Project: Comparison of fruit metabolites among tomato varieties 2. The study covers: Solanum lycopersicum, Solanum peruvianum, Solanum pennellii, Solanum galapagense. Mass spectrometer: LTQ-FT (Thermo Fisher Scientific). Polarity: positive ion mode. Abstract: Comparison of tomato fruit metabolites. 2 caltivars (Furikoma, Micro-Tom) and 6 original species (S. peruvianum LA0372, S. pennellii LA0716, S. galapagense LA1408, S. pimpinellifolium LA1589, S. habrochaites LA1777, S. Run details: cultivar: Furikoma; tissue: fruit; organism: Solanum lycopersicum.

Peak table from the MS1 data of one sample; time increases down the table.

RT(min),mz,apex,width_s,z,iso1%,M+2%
17.47,235.180,3.4e5,30,-,-,-
17.47,327.108,2.0e5,8,1,14,-
17.47,344.134,1.6e5,10,1,13,-
17.47,487.208,1.6e5,8,1,25,-
17.50,408.179,6.3e4,7,-,-,-
17.56,408.180,7.4e4,8,-,-,-
17.56,344.135,6.0e4,7,-,-,-
17.64,355.102,3.3e5,10,1,15,-
17.69,614.802,1.8e5,7,2,56,-
17.69,772.449,1.7e5,7,1,37,-
17.69,1228.599,6.4e4,7,-,-,-
17.72,235.181,3.4e5,17,1,15,-
17.72,406.164,1.9e5,27,1,16,-
17.83,615.241,7.0e4,7,-,-,-
17.92,235.181,3.2e5,9,-,-,-
17.98,675.320,1.5e5,9,1,28,-
17.98,629.257,8.6e4,9,-,-,-
18.01,376.039,3.7e5,7,-,-,-
18.01,525.218,6.4e4,9,-,-,-
18.04,235.180,3.6e5,20,-,-,-
18.04,380.033,1.1e5,11,-,-,-
18.04,1033.528,8.1e4,8,-,-,-
18.13,376.039,3.8e5,7,-,-,-
18.13,533.775,1.0e5,7,-,-,-
18.13,610.396,1.0e5,7,-,-,-
18.13,1066.544,7.1e4,7,-,-,-
18.16,609.270,8.0e4,194,-,-,-
18.29,235.181,3.3e5,8,-,-,-
18.32,376.038,4.0e5,62,-,-,-
18.35,378.035,3.8e5,373,1,14,-
18.38,630.278,8.9e4,7,-,-,-
18.48,235.180,3.6e5,25,-,-,-
18.51,623.808,5.1e5,8,2,63,-
18.51,378.035,3.7e5,29,-,-,-
18.51,790.460,3.6e5,8,1,39,-
18.51,1246.611,8.1e4,10,-,-,-
18.51,623.796,6.8e4,8,2,58,-
18.51,142.098,6.2e4,18,-,-,-
18.55,377.042,6.4e4,21,-,-,-
18.65,387.201,2.7e5,9,1,16,-
